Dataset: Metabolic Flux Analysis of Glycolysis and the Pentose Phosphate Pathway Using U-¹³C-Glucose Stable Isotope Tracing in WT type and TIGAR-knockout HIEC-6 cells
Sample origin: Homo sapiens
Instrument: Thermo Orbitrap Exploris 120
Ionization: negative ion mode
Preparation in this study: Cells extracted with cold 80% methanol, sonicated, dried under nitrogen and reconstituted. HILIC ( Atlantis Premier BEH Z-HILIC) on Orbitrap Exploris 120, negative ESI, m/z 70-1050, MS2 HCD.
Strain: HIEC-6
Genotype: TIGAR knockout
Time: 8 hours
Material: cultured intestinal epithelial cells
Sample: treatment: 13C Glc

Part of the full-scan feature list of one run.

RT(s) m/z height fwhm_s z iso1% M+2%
20 190.8592 3.5e5 4 - - -
20 159.9392 7.3e5 5 - - -
20 142.9249 5.0e5 2 - - -
20 117.9287 1.5e6 5 - - -
20 407.2956 6.7e5 2 1 23 -
20 114.9493 5.1e5 12 - - -
20 161.9356 2.3e5 6 - - -
20 433.1405 1.4e6 2 1 30 -
20 165.8373 1.2e6 5 - - -
20 409.3111 9.5e5 2 1 30 -
20 144.8664 4.2e5 8 - - -
20 655.4218 4.1e5 2 1 40 -
20 661.4392 4.0e5 2 1 50 -
20 146.8634 3.5e5 4 - - -
20 407.2476 3.4e5 1 - - -
20 461.3637 1.8e5 2 - - -
21 216.8538 1.0e6 4 - - -
21 443.2475 8.4e5 2 1 26 15
21 242.1762 7.8e5 2 1 16 -
21 555.2857 5.7e5 2 1 26 -
21 91.0221 5.7e5 2 - - -
21 99.9258 3.6e5 22 - - -
21 602.1538 2.2e5 1 - - -
21 449.1355 2.2e5 2 - - -
21 534.2628 2.2e5 2 - - -
21 604.1504 1.8e5 1 - - -
21 543.2964 1.8e5 2 - - -
21 180.8421 1.8e5 2 - - -
21 192.8563 1.7e5 2 - - -
21 947.5055 1.7e5 2 1 72 -
21 163.8403 1.5e6 2 - - -
21 848.5345 1.4e6 2 1 55 17
21 455.1913 1.3e6 2 1 25 -
21 573.2078 1.3e6 2 1 40 -
21 841.5026 1.2e6 3 1 59 -
21 483.2224 7.8e5 1 1 29 -
21 132.9002 5.7e5 3 - - -
21 860.5344 4.9e5 2 1 75 -
21 118.9269 4.8e5 2 - - -
21 167.8344 4.7e5 2 - - -
21 186.1136 3.7e5 2 - - -
21 862.4453 3.5e5 1 - - -
21 381.2474 3.4e5 2 - - -
21 191.9838 3.4e5 8 - - -
21 96.1676 2.3e5 2 - - -
21 557.1517 1.9e5 1 - - -
21 358.2386 1.8e5 2 - - -
21 482.2265 1.8e5 2 - - -
21 117.9287 1.8e6 2 - - -
21 135.8948 1.2e6 4 - - -
21 301.1661 1.1e6 2 1 21 -
21 839.4867 1.0e6 3 1 51 -
21 114.9341 9.1e5 3 - - -
21 434.2660 8.5e5 2 1 28 -
21 843.5182 7.2e5 3 1 56 -
21 250.1449 6.6e5 2 1 16 -
21 410.2215 6.3e5 2 1 23 49
21 817.5025 5.2e5 4 1 55 -
21 965.4273 5.1e5 1 1 55 -
21 137.8919 4.1e5 2 - - -
21 157.1234 3.8e5 3 - - -
21 161.9136 3.4e5 11 - - -
21 454.1949 3.2e5 1 - - -
21 585.2078 3.1e5 1 - - -
21 433.2148 2.6e5 3 - - -
21 390.2397 2.6e5 2 - - -
21 219.1754 2.4e5 2 - - -
21 919.4432 2.0e5 1 - - -
21 465.3043 1.9e5 1 - - -
21 539.1187 1.9e5 1 - - -
21 158.9395 1.7e6 1 1 5 76
21 404.1503 9.5e5 2 1 24 -
21 205.1598 9.3e5 2 - - -
21 277.1661 9.1e5 2 - - -
21 365.3424 8.6e5 2 1 23 -
21 233.1547 6.2e5 2 - - -
21 413.1970 5.9e5 2 1 19 -
21 375.2423 3.5e5 2 - - -
21 449.1737 3.4e5 2 - - -
21 513.1222 3.4e5 1 - - -
21 421.2266 3.1e5 2 - - -
21 641.5726 2.7e5 2 - - -
21 359.1652 2.7e5 2 - - -
21 353.2157 2.7e5 2 - - -
21 367.2312 2.6e5 2 - - -
21 367.3580 2.6e5 3 - - -
22 658.5166 1.5e6 2 1 45 -
22 613.5411 5.0e5 2 1 52 -
22 460.2240 4.3e5 3 - - -
22 341.1792 3.3e5 2 - - -
22 333.2800 2.3e5 1 - - -
22 815.4869 2.3e5 2 - - -
22 317.1394 2.2e5 2 - - -
22 357.2798 2.1e5 3 - - -
22 399.2175 1.9e5 2 - - -
22 321.2108 1.7e5 2 - - -
22 293.1798 1.4e6 2 1 24 -
22 309.2800 1.2e6 3 1 26 -
22 224.0280 9.9e5 6 - - -
22 297.0471 4.7e5 4 - - -
22 793.5029 4.0e5 3 1 64 -
22 331.2643 4.0e5 2 - - -
22 167.1441 3.3e5 2 - - -
22 381.2315 2.9e5 2 - - -
22 465.2890 2.8e5 3 - - -
22 381.2408 2.3e5 3 - - -
22 197.0972 1.7e5 1 - - -
22 305.2486 1.7e6 3 1 28 -
22 239.0597 1.6e6 4 - - -
22 630.4852 1.6e6 2 1 42 -
22 211.1340 9.7e5 2 - - -
22 337.3113 8.3e5 2 1 19 -
22 307.2643 7.8e5 3 1 26 -
22 697.4685 7.6e5 2 1 48 -
22 363.2516 7.3e5 3 - - -
22 295.2643 5.7e5 2 - - -
22 585.5099 4.8e5 2 - - -
22 656.5008 4.7e5 2 - - -
22 297.2799 4.6e5 2 - - -
22 791.4871 4.5e5 3 - - -
22 475.2243 4.1e5 2 - - -
22 187.0976 4.0e5 3 - - -
22 355.2642 3.9e5 2 - - -
22 383.1895 3.2e5 3 - - -
22 475.2619 2.9e5 2 - - -
22 70.8164 2.8e5 2 - - -
22 538.4114 2.7e5 2 - - -
22 822.5351 2.2e5 2 - - -
22 566.4423 2.2e5 2 - - -
22 489.2130 2.0e5 4 - - -
22 420.1453 1.8e5 3 - - -
22 70.8159 1.7e5 2 - - -
23 864.5761 1.8e6 4 1 61 -
23 227.2016 1.2e6 1 - - -
23 289.0871 1.1e6 2 - - -
23 892.6072 9.6e5 3 1 56 24
23 669.4373 9.0e5 2 1 47 -
23 891.5942 6.0e5 3 - - -
23 561.4865 5.9e5 2 1 47 -
23 302.2207 5.8e5 2 - - -
23 852.6119 5.1e5 3 1 47 -
23 397.2265 3.7e5 4 - - -
23 836.5443 3.6e5 4 - - -
23 373.0451 3.4e5 4 - - -
23 841.5795 1.0e6 4 - - -
23 157.0239 9.8e5 2 - - -
23 395.2438 7.5e5 3 1 23 -
23 341.2697 6.6e5 3 - - -
23 850.5966 6.1e5 3 1 41 -
23 353.2003 4.8e5 4 - - -
23 824.5813 4.0e5 4 - - -
23 240.0593 2.1e5 6 - - -
23 225.1496 2.0e5 3 - - -
23 813.5482 2.0e5 4 - - -
23 136.8931 1.7e5 4 - - -
23 838.5603 1.4e6 4 1 47 -
23 842.5926 1.1e6 5 1 61 -
23 277.2172 5.3e5 3 - - -
23 171.1027 4.7e5 2 - - -
23 802.5598 4.4e5 4 - - -
23 411.2388 4.0e5 3 - - -
23 461.2931 2.3e5 6 - - -
23 876.6134 2.3e5 2 - - -
23 199.1340 2.1e5 2 - - -
23 848.6203 2.0e5 2 - - -
23 170.0612 1.7e5 1 - - -
23 390.2684 1.7e5 2 - - -
23 450.3589 1.3e6 2 1 37 -
23 249.1496 1.2e6 2 - - -
23 768.5185 8.6e5 4 1 51 -
23 309.1745 7.6e5 3 1 22 -
23 200.0120 7.3e5 2 - - -
23 166.0510 6.5e5 2 - - -
23 646.5778 3.3e5 2 - - -
23 112.9856 3.0e5 3 - - -
23 355.1582 3.0e5 4 - - -
23 721.5210 2.2e5 3 - - -
23 447.2155 1.9e5 3 - - -
24 356.2628 1.8e6 3 1 25 -
24 201.0710 1.5e6 4 1 22 16
24 788.5233 1.2e6 4 1 49 -
24 184.9843 1.2e6 1 - - -
24 766.5393 7.0e5 4 1 49 -
24 804.5762 6.5e5 4 1 52 -
24 830.5918 6.2e5 3 1 66 -
24 158.0611 6.1e5 1 - - -
24 422.3276 5.6e5 3 - - -
24 431.1950 4.8e5 4 - - -
24 796.5496 4.8e5 3 1 60 -
24 432.1922 4.6e5 4 - - -
24 353.2099 4.6e5 4 - - -
24 862.5601 3.8e5 3 - - -
24 299.2017 3.8e5 3 - - -
24 193.0870 3.5e5 3 - - -
24 852.5755 2.4e5 4 - - -
24 606.8567 2.4e5 3 - - -
24 822.5653 2.3e5 3 - - -
24 321.2198 2.0e5 2 - - -
24 606.8657 1.8e5 5 - - -
24 240.2049 1.8e5 2 - - -
24 804.6098 1.8e5 4 - - -
24 87.8406 1.7e5 3 - - -
24 368.3168 1.7e5 2 - - -
24 746.5131 1.4e6 4 1 53 -
24 748.5282 1.3e6 4 1 52 -
24 814.5607 1.2e6 4 1 51 -
24 890.5918 8.7e5 4 - - -
24 762.5077 8.5e5 4 1 42 -
24 794.5335 8.3e5 3 1 45 -
24 793.5712 6.1e5 4 1 51 -
24 277.1446 5.3e5 2 - - -
24 720.4974 5.0e5 4 1 64 -
24 786.5292 3.7e5 4 - - -
24 423.3312 3.7e5 2 - - -
24 697.3918 3.4e5 2 - - -
24 358.1529 3.1e5 2 - - -
24 238.0720 3.1e5 2 - - -
24 826.5958 2.7e5 3 - - -
24 323.1687 2.5e5 2 - - -
24 760.4925 2.5e5 2 - - -
24 90.7313 2.2e5 3 - - -
24 803.5636 2.2e5 3 - - -
24 746.5338 1.9e5 3 - - -
24 570.2838 1.8e5 2 - - -
24 228.2083 1.7e5 3 - - -
24 788.5448 1.4e6 4 1 54 42
24 722.5127 9.5e5 3 1 51 -
24 251.2016 8.7e5 3 - - -
24 165.0409 8.6e5 2 - - -
24 152.0353 8.0e5 1 - - -
24 149.0096 6.2e5 1 - - -
24 149.0608 5.6e5 4 - - -
24 249.1861 5.0e5 2 - - -
24 774.5451 5.0e5 4 1 57 92
24 748.5494 4.5e5 3 1 59 -
24 742.5389 4.1e5 4 - - -
24 736.4928 2.6e5 2 - - -
24 309.2049 2.5e5 3 - - -
24 313.2749 2.2e5 2 - - -
24 665.4382 2.1e5 4 - - -
24 618.5467 1.7e5 2 - - -
24 764.5233 1.1e6 4 1 33 -
24 722.5340 1.0e6 4 1 35 -
24 580.2682 4.4e5 2 - - -
24 812.5445 4.2e5 4 - - -
24 533.4552 4.1e5 3 1 41 -
24 799.5618 3.6e5 4 - - -
24 692.4665 3.3e5 3 - - -
24 120.0316 2.1e5 22 - - -
24 119.0170 1.8e5 5 - - -
24 319.2279 1.8e5 4 - - -
25 225.1860 1.3e6 2 1 15 -
25 762.5291 8.9e5 4 1 50 -
25 556.2681 7.9e5 3 1 33 -
25 239.2017 7.3e5 3 - - -
25 299.0264 6.2e5 2 - - -
25 720.5183 3.5e5 4 - - -
25 445.1868 2.9e5 3 - - -
25 714.5077 2.8e5 3 - - -
25 738.5078 2.8e5 3 - - -
25 534.2835 2.2e5 2 - - -
25 283.2280 2.0e5 4 - - -
25 716.5232 2.0e5 4 - - -
25 433.1900 1.8e5 2 - - -
25 694.4819 1.7e5 3 - - -
25 666.4506 1.8e6 4 1 51 10
25 690.4504 1.6e6 4 1 40 -
25 357.1496 8.0e5 3 - - -
25 255.2257 7.1e5 2 - - -
25 764.5447 6.4e5 4 1 45 -
25 283.1105 5.9e5 2 - - -
25 664.4348 5.6e5 4 - - -
25 237.1860 5.1e5 3 - - -
25 223.1704 4.4e5 4 - - -
25 582.2838 3.8e5 3 - - -
25 100.9336 3.3e5 4 - - -
25 433.3324 3.0e5 4 - - -
25 709.4491 2.7e5 3 - - -
25 247.1704 2.2e5 4 - - -
25 787.5320 2.2e5 3 - - -
25 309.1531 2.0e5 3 - - -
25 870.6097 1.8e5 1 - - -
25 718.4816 1.8e5 3 - - -
25 822.6051 1.6e5 4 - - -
25 766.3759 1.6e5 2 - - -
25 135.0452 1.7e6 2 1 9 -
25 299.2592 1.4e6 4 1 19 -
25 195.1390 1.3e6 2 1 17 -
25 734.4609 3.6e5 3 1 45 -
25 150.0019 3.4e5 2 - - -
25 481.1635 2.3e5 2 - - -
25 388.2527 2.1e5 2 - - -
25 345.2437 1.7e5 3 - - -
26 239.1289 8.6e5 2 - - -
26 144.0455 6.4e5 1 - - -
26 248.9734 5.4e5 2 - - -
26 151.0401 5.3e5 1 - - -
26 295.2280 4.1e5 3 - - -
26 298.1296 3.8e5 16 - - -
26 136.0166 3.8e5 1 - - -
26 197.0204 3.3e5 1 - - -
26 349.1445 3.0e5 3 - - -
26 273.1860 2.4e5 3 - - -
26 295.1375 2.0e5 2 - - -
26 706.4298 1.8e5 4 1 64 -
26 168.9894 8.1e5 19 - - -
26 211.1703 7.8e5 3 1 20 -
26 708.4458 4.8e5 4 - - -
26 207.1391 3.5e5 3 - - -
26 285.2435 2.9e5 3 - - -
26 255.1967 2.6e5 3 - - -
26 277.1809 2.3e5 2 - - -
26 281.1735 2.2e5 2 - - -
26 743.5427 1.9e5 3 1 55 -
26 235.1703 3.8e5 2 - - -
26 73.0295 3.6e5 24 - - -
26 314.2160 3.6e5 4 - - -
26 224.0564 3.3e5 2 - - -
26 680.4141 2.0e5 4 - - -
26 121.0295 1.5e6 1 - - -
27 311.2228 3.1e5 4 1 31 -
27 151.0765 1.9e5 1 - - -
27 285.1344 1.8e5 2 - - -
27 233.0833 1.7e5 1 - - -
27 225.0720 5.2e5 2 - - -
27 760.5690 3.6e5 4 - - -
27 654.3413 2.8e5 4 1 44 -
27 241.1809 2.1e5 3 - - -
27 271.2279 1.7e6 3 1 17 -
27 328.1191 1.7e5 1 - - -
27 630.3413 8.3e5 5 1 40 -
27 197.1547 8.1e5 4 1 18 -
27 369.0564 4.4e5 2 - - -
27 656.3574 2.6e5 4 1 43 -
28 761.5817 1.1e6 5 1 48 -
28 759.5657 6.8e5 4 - - -
28 277.1446 6.1e5 2 1 17 -
28 608.3570 4.6e5 4 - - -
28 84.9906 3.0e5 1 - - -
28 582.3417 2.9e5 7 1 35 -
28 353.0489 1.2e6 2 1 18 -
28 230.9969 7.9e5 1 - - -
28 733.5503 5.4e5 5 1 43 -
28 628.3259 1.7e5 4 1 42 -
28 160.9355 1.8e6 3 - - -
28 183.0047 1.7e6 1 1 8 -
28 241.0731 8.3e5 2 1 14 -
28 201.0227 2.9e5 1 - - -
29 309.1703 3.1e5 4 - - -
29 236.0962 2.2e5 1 - - -
29 253.1234 2.0e5 2 - - -
29 313.2385 3.0e5 5 - - -
29 163.8403 2.1e5 5 - - -
29 165.8373 1.7e5 5 - - -
29 227.1653 2.6e5 4 - - -
29 236.1054 9.7e5 3 1 17 -
29 273.1272 7.9e5 5 2 23 -
29 221.1547 5.7e5 3 1 19 -
29 295.1339 3.5e5 3 1 20 -
29 283.1915 1.7e5 5 - - -
30 834.5295 6.5e5 5 - - -
30 183.1390 5.3e5 4 - - -
30 472.2188 2.2e5 4 - - -
30 225.0076 7.2e5 2 - - -
30 142.9250 4.8e5 8 - - -
30 98.9491 2.5e5 2 - - -
30 161.9357 2.4e5 42 - - -
30 115.9207 1.8e5 8 - - -
30 556.3054 5.1e5 5 - - -
30 99.0088 2.8e5 4 - - -
30 315.2541 2.6e5 5 - - -
30 239.1263 2.5e5 2 - - -
30 555.2933 7.5e5 5 1 9 -
30 652.1985 5.1e5 5 1 42 -
30 836.5452 2.8e5 5 - - -
30 654.2151 1.9e5 5 - - -
30 634.2763 1.8e5 4 - - -
31 414.2133 1.1e6 3 1 22 -
31 506.2888 1.0e6 5 1 29 -
31 628.1984 7.7e5 5 - - -
31 213.1496 4.4e5 4 1 17 -
31 159.0563 2.2e5 1 - - -
31 832.5134 1.7e5 5 - - -
31 884.5377 7.9e5 5 - - -
31 172.0404 4.1e5 1 - - -
31 835.5330 3.4e5 5 - - -
31 610.2763 2.9e5 5 - - -
31 837.5495 1.8e5 4 - - -
31 910.5504 1.8e5 5 - - -
32 160.9355 1.7e6 2 - - -
32 269.1395 5.0e5 3 1 17 -
32 285.2072 2.4e5 2 - - -
32 530.2897 2.3e5 6 - - -
32 664.3815 2.2e5 5 - - -
32 117.9287 1.2e6 7 - - -
32 481.2765 2.3e5 4 - - -
32 169.1234 2.0e5 3 - - -
32 810.5292 1.8e5 5 - - -
32 885.5500 1.7e6 5 1 59 20
32 289.1657 2.2e5 2 - - -
